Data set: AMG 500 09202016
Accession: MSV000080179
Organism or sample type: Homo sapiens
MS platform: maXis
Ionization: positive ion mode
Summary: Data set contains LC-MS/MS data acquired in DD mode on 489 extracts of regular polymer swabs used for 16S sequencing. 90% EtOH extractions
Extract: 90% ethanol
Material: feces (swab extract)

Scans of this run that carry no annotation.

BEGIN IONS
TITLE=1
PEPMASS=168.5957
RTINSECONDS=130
166.878 7
164.014 21
163.018 14
160.091 100
160.022 13
157.079 8
152.029 19
151.018 52
144.067 16
140.148 17
138.044 26
129.936 13
128.068 21
126.126 23
122.938 20
114.129 26
112.112 69
98.094 34
84.959 22
79.053 12
END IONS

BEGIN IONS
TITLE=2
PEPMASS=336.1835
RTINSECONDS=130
336.185 90
320.149 10
287.074 7
258.044 6
250.097 9
247.097 100
246.927 9
214.935 7
196.934 9
191.036 20
180.974 7
180.041 7
179.037 31
177.114 6
171.138 6
159.158 9
158.158 13
153.078 6
144.071 12
140.142 7
133.078 6
102.093 7
END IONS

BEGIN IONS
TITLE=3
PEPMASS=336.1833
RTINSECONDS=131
336.185 100
332.961 8
290.016 7
249.099 22
248.104 23
247.099 59
246.977 7
228.997 7
217.094 8
205.052 9
191.037 34
179.036 19
177.108 9
167.987 10
161.995 7
159.156 9
158.151 20
155.065 9
143.062 10
131.996 8
130.115 9
84.082 8
END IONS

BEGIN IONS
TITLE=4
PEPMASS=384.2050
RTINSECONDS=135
384.205 100
382.701 2
382.199 4
381.700 5
365.121 1
347.758 1
265.166 1
254.214 1
219.086 1
217.103 1
210.117 1
188.105 2
178.067 1
177.109 1
166.093 2
144.078 4
142.093 1
133.084 7
102.067 2
90.053 1
89.059 6
80.055 1
END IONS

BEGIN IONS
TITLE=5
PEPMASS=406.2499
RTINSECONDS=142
371.720 3
239.151 3
221.136 6
210.113 4
195.073 4
188.102 3
177.113 28
173.111 3
169.114 3
155.097 6
146.093 20
144.076 4
135.101 2
133.085 70
124.082 17
115.076 4
111.072 3
102.068 15
89.059 100
87.042 11
87.029 4
80.054 20
END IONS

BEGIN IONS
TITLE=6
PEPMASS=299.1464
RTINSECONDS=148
299.147 100
297.169 5
281.161 8
276.022 5
262.220 6
261.021 7
258.242 10
253.250 6
243.136 7
222.123 7
217.125 6
210.030 7
193.137 9
177.134 6
164.854 6
157.063 8
148.983 9
121.064 5
115.050 8
103.075 12
97.067 5
80.979 5
END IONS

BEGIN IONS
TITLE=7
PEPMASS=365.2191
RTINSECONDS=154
347.207 14
327.115 8
311.207 8
303.183 9
245.122 19
243.111 8
215.128 100
207.053 16
197.111 9
161.076 11
159.997 9
156.051 9
153.094 12
121.103 10
121.064 8
115.079 11
105.067 9
104.038 12
99.042 7
97.105 12
83.084 12
79.052 8
END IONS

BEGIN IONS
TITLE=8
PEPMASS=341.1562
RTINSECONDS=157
341.155 100
339.175 15
339.141 13
319.834 7
315.895 8
295.148 6
282.148 14
281.123 6
259.042 7
257.049 6
229.118 8
221.232 8
211.077 7
187.065 8
185.206 13
185.030 11
141.092 8
137.044 10
125.100 13
121.102 8
105.036 8
102.088 7
END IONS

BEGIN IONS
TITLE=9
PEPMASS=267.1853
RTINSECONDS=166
267.185 2
207.141 2
183.032 2
179.060 2
168.088 12
167.085 100
166.077 10
165.070 28
164.055 2
153.065 4
152.062 21
151.062 1
137.094 1
125.018 2
END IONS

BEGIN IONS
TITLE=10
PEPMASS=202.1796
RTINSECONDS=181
202.181 100
184.197 3
184.166 11
177.963 2
175.184 1
174.186 23
174.149 2
172.973 3
156.180 3
86.060 2
END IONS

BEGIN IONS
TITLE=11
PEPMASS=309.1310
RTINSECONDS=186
309.127 100
307.180 17
275.187 16
250.125 19
247.938 10
238.135 16
227.126 12
213.120 12
194.103 10
193.199 11
171.136 16
165.142 10
163.022 13
149.135 28
145.067 14
143.099 12
139.990 14
131.058 11
113.057 9
111.084 11
107.087 10
84.042 19
END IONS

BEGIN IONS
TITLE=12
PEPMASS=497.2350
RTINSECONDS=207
497.238 100
495.256 71
495.131 5
494.258 3
448.154 4
438.219 3
437.210 11
435.233 15
377.193 3
375.212 4
315.197 6
257.185 3
235.167 4
175.149 15
171.140 6
142.087 5
135.123 3
119.085 5
95.086 3
93.067 5
91.054 3
85.063 3
END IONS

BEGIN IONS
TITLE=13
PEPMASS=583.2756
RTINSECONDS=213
583.275 100
581.297 83
523.278 5
523.243 12
521.275 5
463.229 7
461.245 8
403.209 4
401.225 5
343.189 4
283.175 3
207.057 3
201.164 4
177.118 4
171.132 5
159.117 6
145.099 5
132.090 3
131.084 3
95.084 6
89.061 3
79.056 3
END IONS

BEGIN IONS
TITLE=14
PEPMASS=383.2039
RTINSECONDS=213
383.206 100
381.312 6
381.269 5
381.184 5
364.309 4
363.303 17
346.282 4
323.180 12
319.268 4
263.166 4
251.085 5
185.115 21
172.975 5
164.154 4
149.128 4
130.075 4
126.099 4
125.099 4
119.051 5
117.068 4
95.081 3
85.066 5
END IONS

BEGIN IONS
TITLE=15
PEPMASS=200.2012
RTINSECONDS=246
200.199 100
187.113 9
186.091 19
175.971 5
131.126 10
116.103 5
88.075 10
END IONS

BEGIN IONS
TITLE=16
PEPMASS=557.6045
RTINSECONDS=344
557.606 100
555.635 1
555.580 1
555.095 2
554.590 1
554.550 1
513.562 3
500.573 2
499.574 5
458.497 1
451.402 1
394.428 1
320.278 2
319.273 7
301.255 1
275.235 1
161.203 1
133.141 1
109.148 1
90.100 1
89.092 1
81.103 1
END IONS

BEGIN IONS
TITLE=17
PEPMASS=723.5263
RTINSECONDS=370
721.473 15
720.476 37
719.476 12
682.504 1
681.517 5
312.297 7
311.294 55
271.231 2
228.205 13
227.201 91
199.170 1
177.112 1
173.145 1
172.141 6
171.138 100
133.085 2
89.059 3
END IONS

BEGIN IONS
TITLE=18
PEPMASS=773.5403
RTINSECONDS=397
773.539 100
770.593 2
769.585 2
601.396 1
573.363 1
311.294 1
228.204 2
227.200 4
200.174 2
199.169 5
END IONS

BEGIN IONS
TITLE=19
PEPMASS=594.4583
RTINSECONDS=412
594.458 8
591.391 2
574.403 1
553.416 1
549.436 1
433.348 1
323.796 1
315.141 3
313.298 5
312.298 21
311.295 100
284.270 2
256.238 3
255.231 4
227.198 4
177.115 1
143.145 1
133.086 3
111.118 2
109.102 1
87.043 2
86.101 2
END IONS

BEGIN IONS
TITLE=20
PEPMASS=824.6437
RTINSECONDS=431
824.645 100
821.534 2
820.544 1
810.681 1
315.250 1
284.264 1
283.261 7
264.269 1
255.232 3
229.204 1
228.204 6
227.200 45
199.163 1
171.139 5
170.115 1
156.101 1
133.087 1
131.083 1
121.101 1
117.088 1
95.085 1
87.041 1
END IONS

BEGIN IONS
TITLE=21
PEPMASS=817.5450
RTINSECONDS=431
817.543 100
815.549 37
645.420 1
641.473 1
574.495 1
573.479 1
457.282 1
371.314 1
283.263 1
233.164 1
227.199 4
214.141 1
194.159 1
174.112 1
171.136 1
157.100 1
156.103 3
151.149 2
131.085 1
121.099 1
119.084 2
117.091 2
END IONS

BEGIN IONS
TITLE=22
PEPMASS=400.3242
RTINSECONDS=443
400.322 100
398.380 4
398.347 3
383.329 3
367.345 4
366.342 4
340.301 3
322.338 3
304.305 3
299.161 4
270.306 3
269.299 11
268.301 67
255.817 5
245.225 3
239.173 4
203.140 4
156.046 5
117.070 3
115.022 7
97.104 5
87.026 12
END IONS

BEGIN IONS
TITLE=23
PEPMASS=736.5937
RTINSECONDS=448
736.594 100
732.502 1
692.522 1
543.407 1
497.459 1
367.359 3
312.298 1
311.294 2
310.276 1
283.261 1
255.236 1
228.204 7
227.200 40
199.169 1
191.179 1
177.111 1
171.120 1
148.116 1
143.108 2
123.118 1
117.089 1
85.066 1
END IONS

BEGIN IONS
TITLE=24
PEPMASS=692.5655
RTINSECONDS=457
692.568 100
690.460 1
671.481 1
652.599 1
465.357 1
401.270 1
321.244 2
311.298 10
299.254 1
283.260 3
268.766 1
255.224 1
228.201 3
227.200 49
227.110 1
199.169 1
199.127 1
198.145 1
171.137 2
143.110 3
137.133 1
123.117 1
END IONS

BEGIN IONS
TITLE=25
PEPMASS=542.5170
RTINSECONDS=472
542.516 54
540.563 4
539.423 8
525.512 35
524.506 100
506.500 17
377.309 4
311.284 6
272.261 8
270.279 30
266.287 9
253.270 6
252.273 20
240.269 10
235.235 4
176.067 4
121.102 5
97.102 9
95.085 5
89.058 5
83.087 5
79.055 4
END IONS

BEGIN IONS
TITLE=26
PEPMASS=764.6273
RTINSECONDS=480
764.625 100
762.601 4
761.611 1
748.721 1
527.483 1
311.292 3
310.284 2
309.279 6
284.257 1
283.256 4
256.237 4
255.231 24
229.206 2
228.201 3
227.201 21
200.171 5
199.167 9
175.134 1
171.135 3
95.085 1
93.073 1
85.100 2
END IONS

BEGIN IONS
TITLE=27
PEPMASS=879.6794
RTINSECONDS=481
359.281 1
285.269 1
284.267 14
283.263 72
257.237 2
256.236 16
255.232 100
228.204 12
227.201 75
89.059 1
END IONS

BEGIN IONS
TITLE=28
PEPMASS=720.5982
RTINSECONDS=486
720.598 100
395.387 1
387.308 1
383.242 1
326.159 1
312.302 2
311.294 3
310.304 1
308.290 1
308.147 3
301.268 1
283.264 1
256.232 4
255.233 21
228.202 3
227.200 11
216.140 1
191.142 1
181.099 1
177.114 2
171.136 1
137.059 1
END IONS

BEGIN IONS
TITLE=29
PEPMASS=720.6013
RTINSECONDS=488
720.598 100
717.515 2
693.242 1
563.519 1
528.268 1
440.487 1
435.222 1
395.387 3
360.260 1
311.286 2
309.298 1
309.269 2
283.261 2
273.199 1
256.236 2
255.233 23
228.209 2
227.199 22
199.169 3
198.906 1
175.160 1
156.099 1
END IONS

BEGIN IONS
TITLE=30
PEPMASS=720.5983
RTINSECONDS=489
720.598 100
418.260 2
404.274 1
395.387 4
364.176 1
363.197 1
351.261 1
345.177 4
311.284 1
310.281 2
309.283 5
306.137 1
295.216 1
283.260 3
281.259 2
256.238 4
255.232 13
235.133 2
228.204 2
227.200 13
199.169 7
95.086 2
END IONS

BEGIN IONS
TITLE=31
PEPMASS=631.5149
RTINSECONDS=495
283.264 3
257.239 1
256.236 16
255.232 100
228.204 15
227.201 96
199.170 3
85.099 1
END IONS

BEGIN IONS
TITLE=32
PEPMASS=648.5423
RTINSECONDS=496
648.542 13
645.448 3
631.506 1
453.319 2
425.290 1
421.322 1
283.265 4
257.239 1
256.237 17
255.232 96
228.204 9
227.200 100
199.169 4
END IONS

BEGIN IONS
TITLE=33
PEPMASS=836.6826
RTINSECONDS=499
836.682 100
834.660 8
833.740 1
833.679 1
832.727 2
832.578 1
359.278 1
339.327 2
311.294 1
310.284 2
309.278 14
284.266 3
283.262 14
256.234 4
255.233 12
228.205 5
227.201 28
199.170 1
172.137 1
171.137 2
117.090 1
81.069 1
END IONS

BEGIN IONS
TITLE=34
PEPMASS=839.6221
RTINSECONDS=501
839.623 100
837.685 6
836.683 13
835.671 4
557.363 1
311.289 1
310.284 3
309.279 5
283.262 2
255.229 1
228.204 4
227.201 8
END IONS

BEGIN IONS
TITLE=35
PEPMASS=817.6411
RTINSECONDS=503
815.611 10
814.610 39
813.606 43
353.306 1
311.291 2
310.281 15
309.278 88
283.265 1
271.226 1
229.207 1
228.204 14
227.201 100
121.102 1
95.085 1
83.085 2
END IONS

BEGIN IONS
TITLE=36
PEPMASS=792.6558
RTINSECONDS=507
792.657 100
790.637 3
789.634 1
789.553 1
353.307 1
339.323 1
312.291 1
311.288 2
310.284 2
309.278 7
305.287 1
284.267 2
283.264 15
256.233 1
255.234 9
228.205 3
227.200 19
199.173 1
117.090 1
END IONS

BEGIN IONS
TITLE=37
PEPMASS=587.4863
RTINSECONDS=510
584.490 2
524.521 2
312.301 4
311.292 8
310.315 2
302.272 2
284.270 3
283.264 18
271.231 2
257.138 2
256.233 14
255.231 100
234.220 1
229.204 2
228.229 3
228.203 16
227.200 85
200.178 5
199.169 23
175.145 2
171.136 9
95.084 2
END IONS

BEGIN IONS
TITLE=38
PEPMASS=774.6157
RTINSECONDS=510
772.588 7
771.587 37
770.583 60
353.304 1
311.287 3
310.282 16
309.278 80
228.203 16
227.200 100
109.100 1
95.085 1
83.086 1
END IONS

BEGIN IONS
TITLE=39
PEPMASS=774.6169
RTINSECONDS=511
772.589 2
771.586 15
770.582 24
353.300 1
311.287 2
310.281 18
309.278 83
271.226 1
229.206 1
228.204 14
227.199 100
87.043 1
END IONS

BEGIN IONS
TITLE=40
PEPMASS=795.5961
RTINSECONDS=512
795.595 100
793.637 1
792.656 4
791.646 1
311.301 1
310.282 2
309.278 4
228.203 2
227.199 4
END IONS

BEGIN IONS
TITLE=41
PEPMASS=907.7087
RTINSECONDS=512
415.337 1
387.308 3
312.299 9
311.294 45
285.269 2
284.266 18
283.263 100
257.238 2
256.234 17
255.231 100
228.204 9
227.200 45
END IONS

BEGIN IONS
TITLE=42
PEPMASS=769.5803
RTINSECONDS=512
769.580 100
766.625 2
765.626 4
554.391 2
527.493 1
485.318 1
480.328 2
368.208 1
355.080 1
336.149 1
312.299 2
311.296 2
310.282 6
309.279 30
307.265 1
284.269 1
283.253 1
235.096 1
228.201 6
227.201 40
218.151 1
210.076 1
END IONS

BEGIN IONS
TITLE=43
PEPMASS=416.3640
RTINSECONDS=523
416.363 100
219.137 2
206.126 2
205.123 8
192.111 2
191.106 12
189.125 2
177.090 10
176.083 1
165.090 2
164.082 1
163.111 1
163.075 1
152.079 5
151.075 66
150.068 5
137.058 2
135.081 1
123.080 4
122.068 2
95.083 2
85.103 2
END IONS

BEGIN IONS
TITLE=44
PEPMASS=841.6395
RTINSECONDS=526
841.638 100
839.686 1
838.684 1
837.689 3
682.632 1
312.297 2
311.290 1
285.270 1
284.265 4
283.264 6
282.278 1
256.236 3
255.233 5
228.204 1
227.202 2
END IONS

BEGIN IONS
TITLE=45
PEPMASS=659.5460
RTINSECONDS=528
311.295 4
285.270 1
284.267 19
283.264 98
256.235 8
255.232 54
229.209 1
228.204 13
227.200 100
199.171 3
END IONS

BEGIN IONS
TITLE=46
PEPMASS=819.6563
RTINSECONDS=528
327.288 1
313.302 1
312.297 10
311.294 51
285.270 2
284.267 16
283.263 89
257.235 2
256.236 16
255.232 100
228.204 7
227.200 53
END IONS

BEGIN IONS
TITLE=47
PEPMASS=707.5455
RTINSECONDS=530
707.543 100
705.615 2
705.547 1
704.604 2
704.551 2
462.292 1
350.162 1
322.168 1
310.293 1
292.299 1
286.143 1
228.204 1
227.202 1
184.073 1
END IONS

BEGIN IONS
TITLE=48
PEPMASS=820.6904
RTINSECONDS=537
820.686 100
818.672 8
818.574 1
817.611 1
817.565 1
723.958 1
636.655 1
541.377 1
311.293 8
310.284 5
309.280 15
307.260 1
285.270 1
284.268 3
283.264 8
256.239 5
255.231 26
228.200 2
227.205 7
126.115 1
115.113 1
107.086 1
END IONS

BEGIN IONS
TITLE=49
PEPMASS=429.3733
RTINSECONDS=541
429.375 73
359.293 3
317.248 4
289.213 3
219.137 4
205.122 7
191.108 10
185.100 3
177.090 11
166.096 7
165.091 100
164.082 11
163.111 6
163.073 2
161.061 3
149.096 6
137.096 16
136.087 3
135.081 4
121.062 7
119.085 3
109.098 3
END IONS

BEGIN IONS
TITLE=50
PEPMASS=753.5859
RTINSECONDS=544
753.586 100
750.639 2
749.640 1
749.591 1
285.269 1
283.258 1
256.229 1
255.236 1
227.204 1
END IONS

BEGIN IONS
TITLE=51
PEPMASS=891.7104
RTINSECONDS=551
415.345 1
312.299 2
311.295 10
285.269 2
284.266 20
283.263 100
256.234 2
255.231 13
END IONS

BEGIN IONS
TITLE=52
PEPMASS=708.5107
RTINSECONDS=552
708.513 16
665.460 8
664.456 46
663.452 100
663.274 3
608.391 11
607.392 26
552.330 5
551.326 16
497.267 3
496.264 23
495.265 68
441.199 2
440.208 14
439.202 37
384.143 2
383.141 18
329.079 2
327.076 42
307.106 3
283.260 2
251.044 10
END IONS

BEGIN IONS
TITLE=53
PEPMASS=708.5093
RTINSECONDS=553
708.504 13
665.455 4
664.457 37
663.452 100
609.388 2
608.391 8
607.391 17
553.334 3
552.330 7
551.326 14
497.268 3
496.267 25
495.264 66
440.204 5
439.203 30
384.147 4
383.140 18
328.079 4
327.076 26
307.112 3
251.047 7
147.115 2
END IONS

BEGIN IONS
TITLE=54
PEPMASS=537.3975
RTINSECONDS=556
537.396 100
535.773 4
529.894 1
521.514 3
510.754 1
312.294 2
300.281 4
299.305 17
285.870 2
284.285 6
283.281 11
282.279 72
281.295 11
267.236 3
254.243 2
253.264 2
252.101 2
252.040 3
162.055 3
153.101 3
149.136 3
129.093 3
END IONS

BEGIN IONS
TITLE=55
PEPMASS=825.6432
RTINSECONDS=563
825.643 100
823.620 1
823.535 1
822.713 1
821.691 1
821.560 1
312.294 1
285.271 1
284.266 2
283.266 2
END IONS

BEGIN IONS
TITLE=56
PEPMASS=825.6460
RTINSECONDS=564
825.643 100
822.697 1
821.698 2
570.415 1
312.297 1
284.267 1
283.265 2
END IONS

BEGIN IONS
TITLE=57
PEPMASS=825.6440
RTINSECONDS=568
825.644 100
822.697 1
821.694 2
569.400 1
284.267 2
283.263 3
END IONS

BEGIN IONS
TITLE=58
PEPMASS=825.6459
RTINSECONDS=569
825.644 100
822.694 1
822.532 1
821.695 2
569.400 1
285.268 1
284.264 1
283.260 3
255.233 1
END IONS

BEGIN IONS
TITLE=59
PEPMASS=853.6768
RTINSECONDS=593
853.677 100
850.732 1
849.720 2
313.304 1
312.301 2
311.295 3
284.269 2
283.263 3
END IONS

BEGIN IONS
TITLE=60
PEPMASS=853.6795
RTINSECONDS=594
853.676 100
850.722 1
849.726 2
312.300 2
311.295 2
284.267 1
283.264 2
END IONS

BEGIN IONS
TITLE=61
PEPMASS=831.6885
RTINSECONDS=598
313.297 2
312.296 18
311.293 96
285.269 2
284.266 18
283.262 100
END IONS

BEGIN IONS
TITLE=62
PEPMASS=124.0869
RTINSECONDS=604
124.087 100
83.062 5
END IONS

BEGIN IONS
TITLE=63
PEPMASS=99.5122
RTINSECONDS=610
97.009 100
96.009 46
92.947 26
91.951 19
88.004 39
END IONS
